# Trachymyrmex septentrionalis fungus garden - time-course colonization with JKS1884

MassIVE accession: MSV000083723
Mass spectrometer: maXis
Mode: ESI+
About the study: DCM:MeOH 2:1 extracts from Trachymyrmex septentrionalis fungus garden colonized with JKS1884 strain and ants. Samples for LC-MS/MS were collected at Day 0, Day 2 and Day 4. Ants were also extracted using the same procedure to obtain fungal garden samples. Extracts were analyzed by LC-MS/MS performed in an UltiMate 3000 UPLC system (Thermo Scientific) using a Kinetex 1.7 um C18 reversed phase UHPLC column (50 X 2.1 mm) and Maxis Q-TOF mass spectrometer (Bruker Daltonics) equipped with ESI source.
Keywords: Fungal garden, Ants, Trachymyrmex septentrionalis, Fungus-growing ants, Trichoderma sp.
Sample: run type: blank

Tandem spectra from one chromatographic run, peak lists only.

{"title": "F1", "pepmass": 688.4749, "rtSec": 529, "data": [[95.0887, 37], [137.1005, 48], [156.0936, 51], [173.1413, 46], [193.0925, 37], [207.1372, 42], [216.0977, 114], [216.1346, 44], [244.1329, 114], [251.0983, 52], [253.1158, 52], [262.1461, 67], [263.1342, 45], [280.1512, 85], [290.1352, 112], [308.1491, 93], [340.3915, 39], [404.1984, 84], [433.2506, 46], [460.2565, 40], [514.3281, 67], [516.3266, 120], [574.3147, 45], [576.3630, 117], [587.4538, 53], [626.4252, 94], [627.4584, 66], [628.4457, 405], [629.4423, 54], [629.4732, 65], [630.4556, 69], [632.4344, 122], [645.3717, 66], [685.4409, 149], [686.4588, 194], [688.4778, 999]]}

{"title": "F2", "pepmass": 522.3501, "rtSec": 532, "data": [[95.0934, 120], [112.0922, 128], [133.9758, 114], [137.1331, 134], [165.0924, 116], [176.1431, 120], [181.1188, 118], [214.2521, 118], [229.1373, 112], [231.2109, 148], [239.2392, 198], [240.2466, 130], [243.2900, 118], [270.3173, 583], [271.2006, 112], [271.3287, 116], [282.3172, 144], [286.3179, 150], [291.0432, 112], [296.3353, 176], [300.3228, 210], [328.3516, 126], [351.2347, 200], [357.2377, 106], [366.1786, 132], [407.2310, 216], [408.2478, 140], [408.2760, 172], [422.3295, 114], [423.4114, 166], [477.4296, 112], [504.3995, 108], [519.3663, 999], [520.3752, 989], [520.5817, 763]]}

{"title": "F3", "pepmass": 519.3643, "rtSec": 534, "data": [[111.1213, 389], [124.0919, 278], [130.0779, 389], [151.1480, 273], [192.0914, 288], [207.1740, 439], [245.1944, 278], [250.1305, 328], [251.0459, 429], [252.0659, 273], [265.0680, 298], [270.3079, 646], [276.2508, 288], [296.1505, 288], [299.0603, 752], [347.1528, 267], [349.2461, 338], [367.1640, 308], [407.2413, 999], [461.3327, 283], [517.2651, 267], [517.3331, 267], [517.4621, 606]]}

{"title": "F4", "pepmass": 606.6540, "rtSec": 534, "data": [[97.1053, 21], [111.0718, 21], [149.1062, 24], [153.1334, 26], [166.1423, 31], [190.1047, 23], [194.1304, 20], [198.1950, 22], [204.0549, 21], [225.0695, 23], [227.1337, 21], [238.1042, 21], [251.1130, 21], [260.2393, 23], [265.1842, 24], [267.2702, 68], [282.2780, 29], [284.3295, 32], [296.3300, 94], [299.3036, 22], [323.3347, 94], [326.3763, 28], [327.3380, 21], [338.3863, 27], [345.1603, 23], [352.3883, 115], [354.3680, 57], [411.3531, 21], [531.3845, 21], [590.6483, 30], [603.4393, 36], [604.4335, 31], [604.6304, 44], [606.6550, 999]]}

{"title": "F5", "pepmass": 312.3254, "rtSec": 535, "data": [[95.0940, 44], [96.0929, 9], [97.0722, 12], [97.1030, 28], [98.1017, 64], [99.1043, 8], [100.0820, 11], [102.0976, 15], [109.1058, 18], [111.1252, 11], [113.1208, 8], [143.1487, 11], [151.1166, 10], [154.1582, 8], [159.1134, 8], [172.1795, 10], [182.1898, 9], [183.1451, 9], [196.2085, 8], [203.1237, 8], [210.1999, 9], [224.2398, 10], [225.2464, 10], [238.2518, 22], [246.0704, 9], [266.2834, 14], [268.3184, 8], [283.2556, 9], [292.2854, 8], [294.3117, 132], [295.3188, 51], [309.2899, 12], [310.2980, 7], [312.3250, 999]]}

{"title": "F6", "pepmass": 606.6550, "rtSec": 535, "data": [[123.0812, 33], [131.0409, 30], [135.0829, 24], [140.1416, 24], [149.1327, 76], [157.0697, 28], [161.1419, 28], [184.0101, 30], [195.0023, 23], [197.2387, 25], [213.0812, 35], [239.0852, 25], [267.2735, 33], [284.3337, 66], [296.3083, 50], [296.3300, 46], [297.1532, 35], [297.3347, 32], [300.3276, 32], [313.2697, 35], [323.3282, 79], [326.3727, 27], [340.3952, 35], [352.3983, 57], [353.3915, 26], [354.3659, 24], [378.1744, 29], [383.2370, 26], [431.2993, 24], [543.3903, 25], [547.4429, 24], [549.6245, 25], [588.6423, 29], [604.5129, 38], [604.6417, 27], [606.6560, 999]]}

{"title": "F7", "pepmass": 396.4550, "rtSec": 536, "data": [[105.0759, 31], [138.1071, 24], [145.1039, 23], [147.1268, 21], [163.0819, 30], [172.2041, 24], [175.1424, 25], [185.1425, 24], [198.1785, 23], [200.2374, 28], [254.2834, 35], [256.2980, 23], [270.3148, 25], [282.3124, 77], [284.3311, 87], [285.3258, 33], [296.3264, 30], [312.3653, 26], [338.3734, 166], [339.3250, 26], [340.3948, 56], [356.3937, 35], [379.3193, 21], [380.3742, 34], [380.4167, 98], [381.4250, 52], [394.3960, 86], [396.4538, 999]]}

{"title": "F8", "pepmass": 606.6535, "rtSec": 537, "data": [[113.0665, 29], [121.1096, 25], [163.1663, 22], [166.1392, 32], [167.0733, 24], [169.0900, 27], [177.1324, 25], [191.1783, 30], [199.1036, 22], [231.1052, 25], [267.2693, 50], [283.1874, 28], [284.2939, 25], [284.3291, 49], [295.3227, 29], [296.3276, 151], [297.3415, 35], [313.2738, 30], [320.1820, 48], [323.3275, 53], [324.3282, 50], [326.3835, 64], [329.3524, 30], [340.3900, 57], [352.3885, 136], [354.3781, 26], [356.3939, 22], [409.2832, 27], [451.2334, 39], [451.2826, 22], [590.6602, 52], [591.6617, 31], [598.4351, 27], [603.4359, 27], [604.6472, 43], [606.6521, 999]]}

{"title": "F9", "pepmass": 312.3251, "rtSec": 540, "data": [[95.0939, 14], [97.1064, 44], [112.1194, 10], [119.0225, 10], [145.1417, 12], [149.1371, 13], [188.0629, 13], [196.2114, 14], [231.1249, 11], [237.1024, 11], [241.1146, 11], [241.2761, 12], [251.0224, 10], [255.1006, 17], [268.2990, 19], [271.1457, 12], [281.3046, 11], [292.3034, 10], [294.3157, 141], [295.3209, 27], [310.2891, 16], [312.3251, 999]]}

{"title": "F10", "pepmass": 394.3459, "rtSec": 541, "data": [[97.1074, 47], [123.0373, 46], [134.1009, 142], [147.1193, 49], [149.0243, 96], [181.1000, 41], [200.2395, 124], [201.1233, 41], [227.1362, 46], [233.1465, 39], [253.1583, 57], [268.1818, 62], [272.2890, 47], [281.2924, 44], [284.2863, 39], [284.3339, 72], [322.2448, 47], [331.2013, 54], [338.3233, 47], [338.3795, 51], [352.3663, 44], [392.1944, 44], [392.4279, 55], [394.3456, 999]]}

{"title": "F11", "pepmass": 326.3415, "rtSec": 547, "data": [[97.1060, 24], [149.0981, 24], [226.1999, 21], [226.2737, 21], [282.3095, 54], [308.3300, 76], [326.3404, 999]]}

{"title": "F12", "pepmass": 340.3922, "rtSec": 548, "data": [[338.3401, 68], [340.3924, 999]]}

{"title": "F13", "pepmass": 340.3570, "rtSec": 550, "data": [[338.3411, 107], [340.3569, 999]]}

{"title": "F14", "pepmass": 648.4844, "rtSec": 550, "data": [[177.0801, 94], [188.1078, 152], [190.1266, 503], [191.1317, 111], [217.1231, 164], [226.1220, 120], [227.1053, 115], [240.1405, 91], [245.1189, 299], [263.1259, 231], [276.1553, 96], [277.1621, 62], [286.1427, 999], [287.1473, 195], [291.1257, 120], [304.1567, 604], [305.1565, 233], [322.1668, 237], [323.1685, 67], [332.1486, 85], [350.1619, 287], [360.2197, 155], [378.2247, 659], [379.2279, 176], [406.2218, 336], [407.2185, 119], [416.2763, 96], [434.2873, 200], [462.2753, 155], [463.2798, 73], [490.3537, 111], [519.3679, 152], [520.3681, 62], [536.3715, 61], [646.7147, 68], [648.4807, 178]]}

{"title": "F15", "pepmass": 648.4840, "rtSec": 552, "data": [[123.1201, 61], [185.9291, 63], [190.1234, 724], [193.0484, 84], [199.1212, 64], [210.1155, 62], [226.1214, 136], [227.1170, 76], [235.1250, 61], [240.1360, 76], [245.1159, 342], [262.1469, 68], [263.1360, 70], [268.1346, 124], [273.1079, 69], [276.1606, 134], [286.1450, 946], [287.1449, 63], [304.1540, 500], [305.1536, 129], [322.1646, 472], [335.1454, 68], [340.3945, 59], [350.1617, 115], [360.2155, 91], [378.2311, 243], [406.2237, 166], [416.2711, 76], [424.2275, 93], [434.2818, 97], [462.2792, 96], [463.3445, 65], [518.3467, 70], [519.3650, 999], [520.3699, 243], [521.3592, 62]]}

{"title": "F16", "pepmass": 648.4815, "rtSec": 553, "data": [[177.0879, 112], [188.1081, 306], [189.1134, 107], [190.1236, 571], [191.1234, 129], [193.0524, 163], [203.1057, 99], [207.1003, 166], [216.1374, 85], [217.1187, 104], [226.1169, 114], [235.1351, 167], [245.1182, 535], [269.1362, 87], [276.1662, 327], [277.1694, 121], [280.1440, 81], [281.1373, 111], [282.0675, 81], [286.1458, 999], [304.1545, 557], [305.1664, 103], [322.1647, 410], [350.1601, 369], [360.2190, 121], [378.2289, 250], [379.2344, 128], [406.2184, 236], [434.2962, 190], [490.3505, 211], [518.3466, 126], [519.3666, 408], [520.3620, 94], [535.3170, 122], [537.2803, 92], [537.3658, 84]]}

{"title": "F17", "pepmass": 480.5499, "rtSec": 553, "data": [[121.0307, 17], [123.0865, 27], [127.0785, 14], [209.1331, 18], [225.2362, 20], [226.2106, 16], [228.2640, 19], [282.2777, 22], [282.3184, 35], [284.3357, 17], [296.3303, 25], [299.2981, 17], [310.3519, 21], [311.2980, 28], [328.3547, 122], [329.3551, 41], [352.4004, 16], [404.3531, 17], [421.3663, 22], [443.8329, 24], [466.5050, 17], [478.5415, 34], [480.5489, 999]]}

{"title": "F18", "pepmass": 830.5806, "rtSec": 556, "data": [[119.0881, 38], [187.1332, 38], [242.1553, 59], [250.1209, 41], [260.1674, 46], [272.1648, 39], [288.1552, 53], [295.1121, 93], [306.1756, 98], [316.1595, 79], [331.1825, 41], [332.1450, 58], [334.1293, 55], [334.1638, 243], [335.1659, 86], [350.1557, 44], [352.1703, 160], [353.1672, 71], [461.3714, 40], [484.3316, 39], [491.3598, 48], [506.3217, 36], [554.3517, 44], [575.3527, 46], [575.4630, 43], [576.3582, 39], [598.4074, 53], [658.4335, 78], [710.5302, 46], [768.5458, 73], [770.5595, 181], [771.5554, 87], [772.5904, 68], [828.1331, 38], [828.5604, 81], [830.5779, 999]]}

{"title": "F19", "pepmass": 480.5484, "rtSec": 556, "data": [[109.1058, 22], [124.0907, 19], [133.1023, 19], [159.1253, 21], [160.1019, 17], [201.0953, 21], [207.1043, 27], [228.2660, 19], [256.2856, 24], [277.1132, 23], [282.3159, 18], [284.3413, 24], [285.3487, 19], [296.3216, 25], [328.3533, 181], [329.3653, 32], [331.2955, 18], [338.3962, 19], [356.3860, 57], [368.3837, 17], [382.3963, 18], [384.3565, 20], [392.2681, 24], [402.9876, 17], [407.4130, 30], [433.3381, 19], [445.7577, 18], [478.3748, 17], [478.5362, 34], [480.5478, 999]]}

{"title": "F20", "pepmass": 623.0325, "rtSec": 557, "data": [[125.9946, 31], [168.0028, 31], [269.9399, 42], [274.9311, 41], [287.9471, 42], [289.9428, 80], [290.9287, 59], [291.9369, 47], [329.9556, 49], [331.9522, 142], [333.9465, 34], [349.9642, 41], [351.9597, 106], [352.9462, 40], [353.9562, 40], [371.9673, 36], [373.9656, 60], [391.9763, 41], [393.9695, 274], [395.9678, 39], [411.9817, 31], [413.9760, 120], [415.9740, 166], [455.9872, 230], [457.9830, 69], [475.9921, 239], [477.9871, 356], [478.9886, 36], [540.0059, 999], [541.0107, 93], [558.0172, 344], [559.0175, 47], [620.7062, 91], [623.0323, 812]]}

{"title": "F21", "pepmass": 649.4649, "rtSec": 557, "data": [[139.0761, 45], [190.1243, 50], [195.0648, 78], [211.0650, 107], [213.0771, 205], [220.1336, 36], [229.0554, 47], [230.1195, 33], [240.1395, 61], [245.1122, 31], [264.2677, 43], [286.1401, 72], [294.1348, 36], [295.0778, 38], [295.1400, 38], [304.1374, 31], [305.1600, 31], [322.1443, 32], [340.3913, 31], [360.2114, 55], [365.1624, 31], [365.1992, 41], [378.2292, 52], [423.2043, 77], [425.2083, 60], [477.3226, 43], [535.3287, 70], [536.3105, 32], [537.3416, 212], [538.3392, 71], [539.3435, 35], [589.4399, 98], [590.4429, 42], [647.4481, 443], [647.7316, 50], [649.4646, 999]]}

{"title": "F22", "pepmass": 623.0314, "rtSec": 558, "data": [[125.9947, 44], [287.9450, 69], [289.9443, 85], [290.9306, 36], [291.9372, 44], [300.2913, 45], [309.9504, 34], [329.9546, 44], [331.9535, 142], [333.9481, 40], [351.9614, 69], [353.9583, 50], [373.9623, 44], [393.9705, 197], [395.9623, 40], [413.9746, 147], [415.9698, 133], [416.9589, 47], [455.9852, 177], [457.9851, 65], [475.9927, 226], [477.9876, 384], [478.9876, 46], [540.0067, 974], [541.0083, 139], [558.0155, 336], [559.0257, 45], [620.7054, 86], [623.0323, 999]]}

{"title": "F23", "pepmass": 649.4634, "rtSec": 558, "data": [[123.0853, 31], [167.0721, 31], [177.0571, 17], [183.0666, 16], [185.0843, 27], [193.0501, 28], [195.0678, 45], [197.0658, 16], [213.0773, 484], [214.0820, 78], [215.0827, 17], [231.0851, 33], [286.1465, 16], [294.1350, 35], [305.1751, 28], [306.1721, 27], [340.3927, 16], [363.1662, 16], [365.1889, 49], [366.1897, 21], [405.1972, 17], [407.1992, 16], [423.2002, 51], [424.2087, 23], [425.2131, 60], [426.2214, 20], [477.3217, 109], [535.3290, 118], [536.3166, 39], [537.3360, 178], [538.3416, 44], [589.4448, 156], [590.4376, 50], [646.7171, 22], [647.4498, 351], [649.4650, 999]]}

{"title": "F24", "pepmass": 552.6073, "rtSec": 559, "data": [[183.1451, 14], [240.2461, 16], [267.2682, 72], [268.2754, 23], [270.2840, 14], [272.2871, 23], [282.3184, 47], [284.3290, 24], [294.3187, 26], [296.3312, 698], [297.3348, 146], [298.3149, 19], [298.3377, 19], [299.2976, 14], [300.3257, 66], [324.3654, 37], [352.3802, 19], [356.3908, 47], [534.5452, 22], [534.6011, 116], [535.6023, 57], [549.6160, 26], [550.5193, 26], [550.6251, 405], [552.6063, 999]]}

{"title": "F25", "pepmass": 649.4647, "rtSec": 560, "data": [[137.0588, 25], [149.0610, 56], [150.0670, 26], [167.0770, 34], [171.0684, 33], [177.0557, 72], [195.0646, 120], [211.0607, 41], [213.0771, 695], [214.0808, 61], [229.0624, 31], [231.0897, 76], [250.1526, 35], [286.1430, 29], [305.1699, 56], [324.3203, 26], [365.1933, 48], [366.1918, 27], [423.1968, 106], [424.1997, 35], [425.2123, 69], [475.2999, 48], [477.3172, 203], [478.3229, 32], [479.4441, 25], [535.3221, 247], [536.3466, 39], [537.2750, 41], [537.3368, 116], [538.3444, 46], [589.4439, 231], [590.4537, 97], [646.7179, 28], [647.4485, 459], [647.7355, 33], [649.4662, 999]]}

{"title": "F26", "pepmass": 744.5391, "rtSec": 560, "data": [[216.1322, 18], [217.1297, 14], [234.1446, 38], [235.1456, 14], [242.1217, 14], [244.1296, 45], [251.0926, 13], [253.1068, 26], [262.1405, 56], [263.1460, 16], [288.1226, 32], [290.1389, 34], [305.1753, 75], [306.1290, 37], [308.1494, 248], [309.1554, 41], [324.1440, 15], [460.2650, 55], [520.2987, 17], [570.3760, 14], [572.3920, 107], [573.4003, 42], [583.3055, 14], [603.5326, 32], [604.5120, 14], [604.5403, 18], [630.3952, 33], [631.4032, 15], [632.4161, 102], [633.4103, 28], [682.5241, 14], [684.5225, 205], [685.5163, 91], [686.5194, 49], [742.5229, 82], [744.5392, 999]]}

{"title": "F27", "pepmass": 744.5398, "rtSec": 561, "data": [[123.0857, 18], [216.1449, 25], [234.1532, 26], [244.1315, 65], [253.1097, 21], [262.1462, 62], [278.1349, 19], [280.1586, 36], [281.1624, 23], [290.1385, 78], [291.1401, 25], [305.1743, 57], [306.1331, 28], [307.1392, 22], [308.1483, 266], [309.1500, 50], [317.2245, 20], [324.1438, 22], [326.1555, 25], [460.2665, 57], [520.2804, 20], [572.3907, 156], [573.3906, 74], [603.5408, 60], [604.5375, 58], [605.5428, 20], [630.4042, 21], [632.4122, 114], [633.4143, 30], [635.3801, 24], [684.4364, 18], [684.5186, 263], [685.5223, 105], [686.5332, 47], [742.5278, 88], [744.5381, 999]]}

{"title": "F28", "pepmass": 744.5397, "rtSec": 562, "data": [[174.1339, 32], [184.0726, 17], [205.0849, 28], [216.1305, 15], [234.1493, 17], [244.1333, 44], [251.0912, 254], [252.1004, 49], [262.1463, 57], [269.1132, 18], [272.1348, 16], [280.1556, 35], [288.1200, 20], [290.1378, 36], [308.1474, 162], [309.1524, 46], [326.1577, 57], [363.1721, 19], [460.2655, 26], [461.2664, 32], [570.3685, 24], [572.3907, 116], [573.3940, 42], [601.5042, 18], [603.5234, 35], [604.5392, 42], [605.5499, 26], [630.4016, 40], [632.4103, 118], [633.4095, 23], [635.3731, 23], [682.5027, 16], [684.5139, 124], [685.5182, 63], [742.5245, 149], [744.5378, 999]]}

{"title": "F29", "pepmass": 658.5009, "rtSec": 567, "data": [[149.0222, 7], [161.0697, 8], [195.0588, 7], [208.1310, 7], [225.0722, 9], [227.0940, 18], [238.1364, 8], [249.1508, 8], [258.1079, 10], [266.1327, 10], [279.1425, 7], [282.1349, 10], [304.1142, 7], [320.1021, 14], [322.1245, 18], [323.1459, 7], [367.2879, 7], [370.2327, 8], [371.2277, 8], [388.2386, 13], [416.2020, 9], [416.2377, 36], [417.2281, 8], [432.2357, 55], [433.2300, 13], [434.2518, 94], [435.2548, 27], [544.3604, 85], [545.3703, 26], [546.3743, 323], [547.3775, 66], [548.3865, 22], [575.0148, 7], [656.3745, 8], [656.4881, 184], [658.5012, 999]]}

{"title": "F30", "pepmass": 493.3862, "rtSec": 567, "data": [[95.0911, 22], [108.1001, 29], [109.1100, 27], [119.0882, 21], [123.1267, 22], [135.1234, 49], [205.0926, 21], [226.8879, 33], [230.2393, 23], [242.2884, 29], [264.2604, 21], [264.8264, 22], [268.2988, 39], [269.1375, 384], [270.1359, 20], [271.1204, 19], [300.3254, 161], [312.3199, 19], [317.7927, 22], [318.7967, 22], [328.3624, 21], [336.7949, 28], [338.8076, 23], [357.8232, 19], [363.7994, 26], [381.1690, 20], [381.2007, 24], [381.2594, 918], [381.7832, 22], [381.8087, 24], [382.2649, 292], [383.2682, 56], [392.2466, 20], [403.2524, 22], [408.7942, 52], [493.3849, 999]]}

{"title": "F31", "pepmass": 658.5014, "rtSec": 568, "data": [[123.0353, 7], [171.0787, 7], [209.1711, 9], [223.0652, 7], [225.0778, 22], [227.0867, 13], [229.1028, 6], [243.0924, 7], [245.1347, 7], [264.1249, 8], [288.1273, 6], [304.1119, 16], [322.1254, 27], [323.1234, 7], [387.3303, 6], [416.2419, 18], [432.2402, 19], [434.2526, 102], [435.2514, 14], [490.3115, 8], [491.4412, 7], [544.3588, 19], [545.3683, 12], [546.2924, 6], [546.3747, 295], [547.3807, 99], [548.3850, 13], [638.5098, 6], [655.5048, 7], [656.4855, 54], [658.5018, 999]]}

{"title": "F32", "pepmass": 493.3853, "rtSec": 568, "data": [[142.1529, 46], [147.1168, 32], [177.1683, 37], [191.0639, 36], [211.2030, 35], [223.1392, 59], [231.0970, 45], [240.2323, 34], [269.1357, 234], [270.1354, 39], [270.3175, 59], [291.0516, 33], [291.8039, 37], [300.3289, 214], [301.3254, 33], [303.2334, 35], [307.1069, 38], [316.7874, 52], [316.8106, 54], [318.7872, 76], [326.8159, 54], [336.8022, 86], [338.3879, 35], [350.3588, 39], [351.9937, 37], [356.3978, 39], [363.7995, 36], [381.1183, 35], [381.2591, 579], [381.7962, 39], [382.2671, 180], [408.7846, 35], [453.8092, 42], [491.3834, 42], [491.4461, 37], [493.3837, 999]]}

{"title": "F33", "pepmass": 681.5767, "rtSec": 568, "data": [[95.0920, 69], [147.1207, 86], [150.1328, 50], [163.1122, 86], [190.1277, 175], [192.1402, 331], [206.1254, 54], [218.1169, 75], [219.1214, 93], [236.1322, 121], [239.0731, 60], [239.1395, 52], [252.2661, 72], [262.1063, 83], [264.1234, 999], [265.1263, 213], [282.1348, 345], [282.2816, 174], [283.1364, 92], [287.1702, 58], [289.1919, 69], [300.2883, 95], [313.0652, 60], [324.2485, 74], [333.1979, 61], [337.2558, 55], [378.3862, 52], [495.2562, 54], [495.3610, 62], [531.3992, 62], [551.3299, 84], [666.6353, 76], [678.7057, 96], [679.4646, 150], [679.7169, 51], [681.5689, 123]]}

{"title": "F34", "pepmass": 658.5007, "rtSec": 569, "data": [[121.1018, 28], [155.1483, 17], [206.1936, 29], [224.1820, 16], [225.0782, 74], [239.0477, 16], [264.1342, 16], [264.1599, 21], [265.1322, 19], [267.1469, 17], [277.2147, 20], [289.1768, 18], [297.2083, 16], [335.2277, 19], [340.3931, 18], [374.3080, 17], [416.2259, 21], [432.2383, 33], [434.2444, 86], [466.3108, 24], [472.1685, 16], [491.4361, 40], [500.3677, 19], [544.3569, 71], [546.3725, 343], [547.3789, 68], [548.3827, 24], [587.2791, 17], [621.0621, 17], [637.5823, 16], [641.0017, 16], [655.5055, 19], [656.4850, 98], [658.5013, 999]]}

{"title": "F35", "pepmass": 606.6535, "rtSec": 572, "data": [[125.1016, 36], [135.1219, 31], [151.1478, 29], [169.0384, 26], [266.2428, 25], [267.2719, 38], [268.2694, 25], [282.2836, 38], [282.3139, 39], [295.3045, 28], [296.3288, 71], [298.3355, 26], [300.3310, 43], [323.3337, 64], [324.2871, 54], [324.3727, 27], [327.0775, 47], [327.2972, 26], [327.3763, 37], [352.3936, 55], [354.3720, 62], [356.3806, 29], [383.1413, 156], [384.1065, 27], [384.1540, 51], [439.2027, 249], [440.2118, 40], [495.2694, 278], [496.2689, 77], [551.3203, 69], [552.3301, 42], [590.6530, 30], [603.4121, 39], [604.6315, 65], [604.6818, 32], [606.6562, 999]]}

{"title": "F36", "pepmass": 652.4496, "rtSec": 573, "data": [[95.0918, 23], [175.1017, 24], [195.1281, 21], [209.1923, 25], [211.0901, 28], [264.1198, 25], [310.3084, 22], [383.1367, 110], [384.1512, 32], [439.2017, 477], [440.2047, 120], [441.2219, 36], [460.2931, 70], [495.2638, 999], [496.2659, 417], [497.2735, 49], [508.9496, 21], [520.3753, 23], [551.3286, 647], [552.2819, 22], [552.3292, 215], [553.3314, 26], [592.6881, 31], [593.6699, 28], [607.3831, 204], [608.4023, 98], [649.7388, 74], [650.4755, 39], [650.7380, 31]]}

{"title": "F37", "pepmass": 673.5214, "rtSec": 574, "data": [[177.0899, 999], [178.0946, 101], [193.1221, 427], [194.1290, 32], [209.1546, 24], [265.1779, 256], [266.1790, 45], [337.2346, 378], [338.2396, 59], [353.2645, 32], [425.3202, 50], [497.3784, 54], [498.3806, 59], [629.3735, 164], [630.3682, 104], [631.3806, 33]]}

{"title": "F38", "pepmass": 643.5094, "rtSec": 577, "data": [[95.0899, 48], [115.0424, 32], [124.0502, 48], [135.0835, 38], [177.0905, 999], [178.0961, 91], [179.0981, 45], [184.1282, 45], [189.0336, 29], [189.0918, 29], [191.1023, 39], [191.1534, 38], [193.1229, 496], [202.0780, 41], [207.1301, 44], [209.1513, 81], [211.0614, 30], [249.1546, 33], [265.1805, 77], [266.1701, 36], [270.1553, 43], [337.2329, 343], [338.2512, 32], [409.3023, 40], [410.2905, 36], [418.4283, 30], [497.3854, 119], [498.3845, 42], [604.0555, 36], [640.5195, 31], [641.4528, 38], [641.5067, 61]]}

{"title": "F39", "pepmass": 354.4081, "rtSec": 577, "data": [[354.3760, 275], [354.4080, 999]]}

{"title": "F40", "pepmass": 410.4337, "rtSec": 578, "data": [[100.1247, 70], [110.1039, 53], [158.1561, 296], [159.1605, 40], [165.1651, 38], [193.0879, 41], [226.2473, 41], [268.2948, 44], [270.3101, 41], [285.2950, 47], [296.3234, 43], [320.3499, 44], [324.3232, 73], [341.3961, 46], [352.3374, 49], [352.3919, 404], [353.3976, 102], [376.2181, 38], [394.4004, 105], [394.4370, 887], [395.4501, 217], [410.4339, 999]]}
